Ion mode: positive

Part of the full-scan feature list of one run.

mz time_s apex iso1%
291.070 88 1.6e4 12
185.115 88 4.9e3 -
146.975 88 3.4e3 -
137.046 89 1.1e4 -
307.044 89 1.0e4 12
202.013 89 3.5e3 -
272.936 89 4.5e3 -
220.166 90 3.0e3 -
216.089 90 3.0e3 -
257.975 90 6.0e3 -
165.048 91 7.7e3 -
101.950 91 4.2e3 -
153.039 91 3.1e3 -
198.939 91 1.8e4 -
77.037 91 1.5e4 -
188.918 91 1.3e4 -
194.154 91 1.3e4 -
318.878 91 1.2e4 -
100.111 91 1.1e4 -
231.907 91 1.1e4 -
350.831 91 8.5e3 -
259.987 91 5.5e3 -
86.096 91 5.4e3 -
192.941 91 4.4e3 -
302.079 91 4.0e3 -
361.867 91 3.2e3 -
132.902 91 3.1e3 -
464.813 91 2.9e3 -
255.942 92 8.1e3 -
307.907 92 3.9e3 -
279.910 92 3.5e3 -
167.550 92 3.5e3 -
269.113 93 6.5e3 -
112.006 93 4.7e3 -
189.123 93 5.2e3 -
257.979 94 6.3e3 -
236.995 94 4.0e3 -
255.010 94 3.8e3 -
203.138 95 3.1e3 -
145.000 95 3.7e3 -
257.975 96 6.6e3 -
274.965 96 3.2e3 -
111.010 97 4.6e3 -
158.962 97 7.9e3 -
218.977 98 4.8e3 -
169.097 98 3.9e3 -
146.977 98 3.5e3 -
241.979 99 3.7e3 -
253.118 99 3.0e3 -
208.944 99 4.0e3 -
218.046 100 9.8e3 -
218.974 102 4.3e3 -
216.086 102 3.0e3 -
215.093 103 7.4e3 -
159.969 103 9.6e3 -
290.945 103 8.4e3 -
220.023 103 7.7e3 -
145.003 103 4.1e3 -
88.024 103 3.4e3 -
185.559 103 3.5e3 -
325.918 103 3.4e3 -
162.007 104 4.6e3 -
220.166 104 3.4e3 -
160.987 104 1.6e4 -
79.018 104 7.6e3 -
197.034 104 3.2e3 -
118.122 104 9.9e3 10
255.942 104 7.3e3 -
147.990 105 2.9e3 -
203.034 105 9.7e3 -
187.056 105 5.9e3 -
255.006 105 3.6e3 -
289.927 105 3.5e3 -
273.955 105 1.4e4 -
257.975 105 6.7e3 -
262.163 105 3.4e3 -
257.979 106 6.9e3 -
274.965 106 3.4e3 -
134.117 107 1.3e4 9
176.555 107 4.5e3 -
189.124 107 3.3e3 -
130.016 107 4.2e3 -
255.010 107 3.4e3 -
250.080 107 3.3e3 -
217.155 108 1.7e4 -
236.995 108 3.9e3 -
169.045 108 3.7e3 -
272.936 108 5.1e3 -
432.152 108 3.5e3 28
410.167 108 1.3e4 21
285.159 108 3.3e3 -
439.179 109 5.0e3 21
432.145 109 4.7e3 21
163.061 109 2.9e3 -
139.018 109 6.9e3 -
146.979 109 3.1e3 -
167.547 109 3.0e3 -
307.908 109 2.9e3 -
246.206 109 5.4e3 -
70.013 109 5.1e3 -
272.933 109 4.9e3 -
146.060 110 1.6e4 -
209.093 110 1.5e4 10
232.930 110 5.3e3 -
94.065 110 3.4e3 -
136.074 110 7.5e3 -
174.054 110 6.0e3 -
202.013 110 4.7e3 -
239.966 110 4.2e3 -
142.976 111 1.8e4 -
321.109 111 7.7e3 34
603.258 111 7.2e3 29
151.034 111 4.6e3 -
236.995 111 4.0e3 -
126.990 111 4.0e3 -
167.013 111 8.9e3 -
255.945 111 8.2e3 -
185.023 111 7.0e3 -
156.041 111 6.7e3 -
373.210 111 5.2e3 -
244.213 111 3.9e3 -
274.961 111 3.2e3 -
184.003 111 6.9e3 -
146.974 111 3.1e3 -
357.213 112 1.7e4 27
293.114 112 8.8e3 -
112.978 112 6.6e3 -
154.990 112 5.5e3 -
82.014 112 4.4e3 -
124.087 112 4.2e3 -
129.979 112 4.0e3 -
267.133 113 6.5e3 -
166.319 113 4.1e3 -
352.002 113 4.1e3 -
406.697 113 3.4e3 55
375.222 113 3.2e3 -
362.152 113 3.2e3 -
333.990 113 1.4e4 13
294.144 113 3.3e3 -
453.066 113 1.4e4 -
222.043 113 6.5e3 -
328.548 113 4.5e3 -
121.603 113 3.6e3 -
462.636 114 1.7e4 58
353.134 114 1.5e4 30
380.098 114 1.4e4 58
505.027 114 6.7e3 22
657.676 114 6.7e3 84
553.164 114 6.4e3 70
567.158 114 6.0e3 75
478.614 114 5.7e3 49
737.215 114 5.7e3 38
576.137 114 5.6e3 33
387.124 114 5.4e3 -
481.614 114 5.2e3 62
545.174 114 4.4e3 76
590.148 114 3.7e3 -
122.928 114 3.3e3 -
739.248 114 3.2e3 -
618.139 114 3.0e3 -
336.022 114 3.0e3 -
361.124 114 2.9e3 63
673.649 114 2.9e3 79
759.195 114 1.9e4 40
188.068 114 1.8e4 -
572.640 114 1.7e4 -
385.085 114 1.6e4 17
721.239 114 1.2e4 54
575.147 114 1.1e4 56
245.058 114 1.1e4 -
743.221 114 9.8e3 42
549.161 114 8.7e3 53
210.051 114 8.5e3 -
665.666 114 8.2e3 68
399.139 114 8.1e3 32
580.125 114 7.4e3 60
578.153 114 7.1e3 -
396.073 114 6.7e3 40
463.635 114 6.7e3 35
670.105 114 6.7e3 28
373.106 114 5.8e3 -
940.242 114 5.4e3 -
756.188 114 5.3e3 86
753.186 114 5.2e3 39
708.049 114 5.1e3 34
473.627 114 4.9e3 69
451.103 114 4.8e3 32
748.702 114 4.6e3 -
407.068 114 4.5e3 26
121.625 114 4.4e3 -
375.122 114 4.0e3 25
540.193 114 3.9e3 -
489.061 114 3.9e3 -
381.103 114 3.5e3 -
415.120 114 3.3e3 -
583.130 114 3.3e3 56
775.171 114 3.3e3 -
432.109 114 3.3e3 -
643.101 114 3.0e3 61
649.686 114 3.0e3 85
